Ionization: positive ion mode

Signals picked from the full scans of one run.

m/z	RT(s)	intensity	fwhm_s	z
591.566	952	5.8e1	6	-
506.467	952	4.5e1	12	-
609.609	952	4.4e1	5	-
441.307	952	3.9e1	3	-
642.574	952	3.8e1	5	-
583.593	952	3.2e1	6	-
673.631	952	2.4e1	6	-
472.481	952	2.0e1	4	-
493.469	952	1.4e1	5	-
643.599	952	3.2e1	2	-
339.337	952	2.7e1	6	-
653.662	952	2.1e1	4	-
975.559	952	1.8e1	4	-
678.684	953	4.1e1	4	-
143.068	953	3.2e1	14	-
468.446	953	3.1e1	3	-
700.660	953	3.1e1	11	-
732.720	953	2.0e1	7	-
740.712	953	1.7e1	4	-
456.449	953	1.7e1	3	-
498.494	953	5.7e1	5	-
186.980	953	3.3e1	8	-
518.474	953	2.9e1	5	-
677.666	953	2.3e1	3	-
553.551	954	6.0e1	6	-
621.610	954	5.7e1	17	-
485.339	954	4.6e1	7	-
535.499	954	4.2e1	6	-
688.658	954	5.3e1	9	-
625.642	954	3.9e1	4	-
442.849	954	1.1e1	6	-
672.633	955	4.2e1	11	-
645.620	955	3.2e1	5	-
545.459	955	2.0e1	7	-
498.897	955	1.5e1	5	-
658.608	955	5.7e1	3	-
539.529	955	5.1e1	18	-
619.597	955	4.9e1	4	-
600.539	955	4.7e1	5	-
407.334	955	3.5e1	4	-
565.545	956	6.2e1	30	-
674.648	956	5.9e1	15	-
652.666	956	4.8e1	10	-
569.579	956	4.4e1	15	-
511.503	956	3.3e1	10	-
599.520	956	2.6e1	5	-
483.463	956	2.1e1	4	-
715.682	956	1.5e1	3	-
813.505	956	6.3e1	3	-
581.578	956	5.6e1	7	-
146.979	956	5.1e1	28	-
605.575	956	5.1e1	32	-
686.653	956	4.0e1	5	-
500.514	956	2.5e1	5	-
720.730	956	1.7e1	4	-
101.963	956	1.5e1	4	-
226.954	957	6.1e1	4	-
720.712	957	2.3e1	6	-
539.537	957	4.5e1	4	-
597.597	957	4.3e1	3	-
583.598	957	3.7e1	6	-
544.479	957	3.0e1	3	-
528.541	957	3.0e1	8	-
243.883	957	2.3e1	10	-
634.869	957	1.7e1	4	-
508.477	958	5.6e1	7	-
525.518	958	3.1e1	3	-
129.984	958	1.8e1	4	-
742.693	958	1.8e1	8	-
815.500	958	1.8e1	4	-
711.635	958	1.1e1	4	-
512.510	958	6.3e1	36	-
658.625	958	4.8e1	4	-
484.483	958	4.1e1	6	-
601.547	958	3.3e1	8	-
407.325	958	3.3e1	13	-
384.329	958	2.8e1	6	-
717.703	958	1.7e1	6	-
483.471	958	1.7e1	5	-
138.978	958	1.3e1	9	-
140.960	958	1.3e1	5	-
814.519	959	5.2e1	3	-
628.571	959	5.0e1	15	-
666.671	959	5.0e1	4	-
704.701	959	4.2e1	7	-
692.673	959	3.8e1	7	-
535.506	959	3.5e1	12	-
506.469	959	3.5e1	7	-
700.664	959	2.9e1	3	-
712.678	959	2.4e1	9	-
685.634	959	1.7e1	6	-
357.263	959	1.5e1	11	-
551.534	959	5.9e1	13	-
649.640	959	4.2e1	17	-
494.462	959	4.0e1	9	-
497.489	959	3.1e1	6	-
464.403	959	1.8e1	4	-
719.696	959	1.7e1	4	-
339.278	959	1.5e1	5	-
638.646	960	5.8e1	8	-
496.486	960	4.4e1	10	-
583.586	960	4.4e1	9	-
112.516	960	2.7e1	12	-
708.722	960	2.6e1	6	-
492.447	960	2.5e1	6	-
566.887	960	2.3e1	4	-
487.362	960	1.7e1	3	-
883.447	960	1.3e1	6	-
623.625	960	4.5e1	4	-
680.657	960	3.8e1	4	-
115.962	960	1.6e1	3	-
526.533	961	5.8e1	3	-
658.611	961	5.6e1	4	-
553.540	961	5.5e1	14	-
397.292	961	5.1e1	9	-
482.464	961	4.2e1	12	-
702.682	961	3.5e1	18	-
547.499	961	2.7e1	5	-
609.605	961	5.3e1	16	-
532.478	961	4.2e1	10	-
653.656	961	2.9e1	7	-
470.461	961	2.2e1	6	-
186.146	961	1.2e1	5	-
614.555	962	6.1e1	24	-
584.592	962	4.1e1	4	-
639.647	962	3.4e1	5	-
734.732	962	2.4e1	5	-
696.647	962	2.4e1	8	-
362.927	962	2.3e1	10	-
100.011	962	1.8e1	6	-
619.598	963	5.9e1	10	-
367.288	963	3.2e1	4	-
466.437	963	2.0e1	5	-
102.086	963	1.8e1	14	-
861.464	963	1.4e1	5	-
802.792	963	1.3e1	6	-
563.529	963	5.8e1	6	-
591.558	963	5.7e1	11	-
676.659	963	5.5e1	9	-
652.654	963	5.4e1	6	-
603.567	963	4.9e1	18	-
537.513	963	4.8e1	8	-
528.552	963	3.3e1	4	-
528.448	963	1.9e1	5	-
362.912	963	1.7e1	5	-
597.489	963	1.4e1	3	-
510.493	964	6.1e1	4	-
496.477	964	5.1e1	8	-
647.633	964	3.2e1	3	-
521.475	964	3.0e1	4	-
518.461	964	3.0e1	10	-
595.592	964	5.8e1	24	-
508.486	964	5.8e1	11	-
664.675	964	5.5e1	11	-
546.492	964	5.4e1	6	-
628.566	964	4.9e1	4	-
651.646	964	3.7e1	7	-
617.578	964	3.6e1	3	-
570.575	964	3.4e1	4	-
514.526	964	3.1e1	6	-
111.517	964	3.0e1	14	-
691.685	964	2.8e1	9	-
464.426	964	1.4e1	6	-
142.993	964	1.4e1	5	-
105.952	964	9.3e0	7	-
642.590	965	5.2e1	9	-
666.661	965	4.7e1	4	-
678.683	965	4.4e1	7	-
688.657	965	4.1e1	6	-
523.501	965	3.4e1	5	-
629.578	965	3.2e1	5	-
661.635	965	2.9e1	6	-
399.293	965	2.2e1	4	-
498.895	965	1.9e1	4	-
623.624	965	4.7e1	8	-
567.565	966	6.2e1	9	-
665.658	966	2.9e1	2	-
672.635	966	5.4e1	8	-
520.477	966	4.7e1	4	-
510.502	967	6.1e1	6	-
811.486	967	5.0e1	5	-
494.461	967	3.8e1	3	-
492.439	967	2.5e1	7	-
724.670	967	1.5e1	4	-
658.631	967	4.6e1	4	-
539.520	967	4.1e1	7	-
146.979	967	3.6e1	10	-
597.601	967	3.2e1	4	-
673.654	967	3.1e1	8	-
530.460	967	3.0e1	6	-
706.706	967	2.9e1	8	-
470.468	967	2.6e1	8	-
729.679	967	1.6e1	4	-
638.647	968	6.1e1	6	-
676.665	968	4.7e1	4	-
649.637	968	4.1e1	4	-
611.612	968	3.9e1	3	-
506.471	968	3.2e1	8	-
480.456	968	2.4e1	4	-
454.427	968	1.5e1	4	-
650.642	968	6.4e1	8	-
430.905	968	4.2e1	7	-
686.649	968	3.9e1	9	-
702.676	968	3.7e1	11	-
629.571	968	3.4e1	4	-
527.516	968	3.1e1	4	-
469.931	968	1.8e1	4	-
699.645	968	1.5e1	7	-
725.663	968	1.1e1	4	-
143.960	969	4.6e1	4	-
617.575	969	3.9e1	7	-
716.698	969	3.2e1	3	-
427.308	969	2.5e1	3	-
468.453	969	2.2e1	8	-
667.661	969	2.1e1	3	-
110.016	969	1.9e1	23	-
634.870	969	1.7e1	6	-
136.019	969	1.6e1	4	-
497.494	969	1.4e1	4	-
185.116	969	1.1e1	4	-
526.522	969	5.9e1	4	-
607.589	969	5.8e1	8	-
631.588	969	4.0e1	25	-
598.511	969	3.1e1	4	-
567.556	970	6.2e1	11	-
581.577	970	6.0e1	18	-
658.621	970	5.9e1	14	-
512.520	970	5.3e1	3	-
362.920	970	3.3e1	4	-
111.522	970	2.8e1	6	-
657.620	970	2.4e1	5	-
129.986	970	2.0e1	7	-
762.688	970	1.1e1	4	-
589.549	970	3.9e1	4	-
484.473	970	3.6e1	3	-
509.483	970	2.8e1	4	-
102.090	970	1.8e1	5	-
510.494	971	6.1e1	7	-
595.598	971	5.4e1	4	-
546.497	971	5.3e1	9	-
539.534	971	4.9e1	4	-
551.536	971	4.7e1	6	-
589.536	971	3.9e1	15	-
338.340	971	3.9e1	8	-
714.673	971	3.6e1	5	-
587.523	971	2.6e1	5	-
500.514	971	2.5e1	5	-
628.578	971	5.0e1	21	-
537.522	971	4.5e1	12	-
541.542	971	3.2e1	5	-
407.332	971	2.8e1	6	-
542.549	971	2.8e1	5	-
504.453	971	2.2e1	4	-
355.279	971	1.8e1	5	-
478.429	971	1.5e1	5	-
619.585	972	5.2e1	9	-
656.601	972	4.7e1	10	-
583.582	972	4.3e1	6	-
498.500	972	4.2e1	10	1
561.512	972	3.6e1	11	-
544.470	972	3.0e1	3	-
470.456	972	2.2e1	6	-
724.679	972	1.8e1	4	-
441.300	972	1.6e1	4	-
574.534	972	5.6e1	6	-
621.602	972	5.3e1	13	-
337.325	972	4.9e1	5	-
319.299	972	4.2e1	3	-
670.641	972	3.8e1	4	-
598.616	972	3.3e1	5	-
521.481	972	3.1e1	8	-
401.934	972	1.6e1	12	-
472.467	972	1.3e1	4	-
498.488	973	4.7e1	5	-
642.589	973	4.6e1	9	-
645.608	973	4.0e1	10	-
670.626	973	3.8e1	5	-
601.544	973	2.9e1	8	-
518.464	973	2.7e1	6	-
703.684	973	2.1e1	7	-
339.342	973	1.5e1	3	-
595.590	973	4.8e1	6	-
338.347	973	3.8e1	5	-
139.984	973	3.6e1	4	-
143.067	973	2.6e1	20	-
103.956	973	2.5e1	11	-
115.963	973	1.2e1	4	-
619.593	974	5.9e1	10	-
568.412	974	3.2e1	5	-
684.623	974	3.0e1	2	-
466.414	974	2.2e1	6	-
609.600	974	5.1e1	3	-
496.475	974	4.5e1	5	-
601.418	974	4.3e1	3	-
265.962	974	3.9e1	12	-
537.509	974	3.5e1	7	-
528.535	974	3.3e1	6	-
136.022	974	1.4e1	2	-
534.496	975	6.2e1	19	-
523.495	975	3.1e1	4	-
570.476	975	2.9e1	4	-
577.545	975	4.8e1	4	-
656.609	975	3.7e1	12	-
513.509	975	2.6e1	5	-
728.703	975	2.4e1	2	-
574.524	976	5.6e1	6	-
567.563	976	5.3e1	10	-
690.675	976	4.5e1	12	-
469.908	976	1.6e1	3	-
607.596	976	5.3e1	6	-
672.638	976	4.8e1	6	-
651.644	976	4.5e1	4	-
692.697	976	4.1e1	4	-
670.619	976	4.0e1	5	-
700.666	976	3.2e1	7	-
675.663	976	3.1e1	4	-
511.488	976	2.5e1	5	-
115.086	976	2.0e1	5	-
143.957	977	3.9e1	13	-
362.922	977	3.8e1	11	-
637.136	977	3.0e1	3	-
720.734	977	3.0e1	6	-
480.453	977	3.0e1	6	-
718.711	977	2.4e1	7	-
722.712	977	2.3e1	4	-
341.266	977	1.8e1	4	-
517.456	977	1.2e1	3	-
619.449	977	1.1e1	4	-
512.513	977	6.0e1	10	-
700.656	977	3.0e1	6	-
630.187	977	2.2e1	3	-
470.454	977	1.9e1	3	-
721.698	977	1.1e1	3	-
454.444	978	1.9e1	5	-
713.642	978	1.3e1	4	-
673.885	978	1.3e1	4	-
526.533	978	6.2e1	7	-
734.766	978	2.1e1	4	-
458.483	978	1.2e1	4	-
546.490	979	4.9e1	5	-
563.527	979	4.7e1	17	-
626.561	979	3.2e1	8	-
575.528	979	2.4e1	6	-
696.651	979	2.3e1	5	-
571.488	979	2.1e1	10	-
597.499	979	1.6e1	3	-
664.662	979	6.0e1	26	-
635.628	979	5.7e1	13	-
413.269	979	3.2e1	5	-
617.572	980	3.9e1	2	-
661.636	980	3.2e1	4	-
659.629	980	3.1e1	4	-
186.149	980	1.7e1	5	-
105.949	980	1.2e1	4	-
593.577	980	6.2e1	9	-
522.495	980	6.0e1	11	1
484.474	980	2.9e1	4	-
336.318	980	2.1e1	4	-
186.975	980	1.4e1	5	-
605.576	981	5.4e1	5	-
600.542	981	4.8e1	10	-
688.678	981	4.1e1	2	-
625.632	981	3.7e1	7	-
509.479	981	2.8e1	11	-
673.641	981	2.8e1	5	-
140.991	981	2.0e1	8	-
498.494	981	5.4e1	8	-
561.506	981	2.9e1	4	-
693.699	981	2.2e1	4	-
513.513	981	1.9e1	4	-
526.521	982	6.4e1	7	1
638.648	982	5.4e1	12	-
628.570	982	4.9e1	6	-
143.071	982	2.4e1	12	-
559.499	982	2.3e1	5	-
691.671	982	2.0e1	4	-
584.632	982	1.9e1	5	-
105.954	982	1.3e1	3	-
678.676	982	5.4e1	13	-
603.539	982	3.3e1	4	-
494.458	982	3.3e1	6	-
338.336	982	2.8e1	4	-
170.094	982	1.3e1	7	-
609.611	983	5.3e1	9	-
623.607	983	4.5e1	5	-
539.529	983	4.0e1	7	-
651.664	983	3.1e1	4	-
514.533	983	2.7e1	10	-
548.506	983	6.4e1	7	-
574.524	983	5.7e1	9	-
674.652	983	5.4e1	16	-
559.488	983	2.5e1	6	-
643.597	983	2.2e1	4	-
671.605	983	2.1e1	4	-
838.834	983	1.6e1	4	-
645.600	984	3.6e1	6	-
535.495	984	3.1e1	8	-
497.484	984	2.6e1	7	-
112.517	984	1.1e1	7	-
553.547	984	4.5e1	12	-
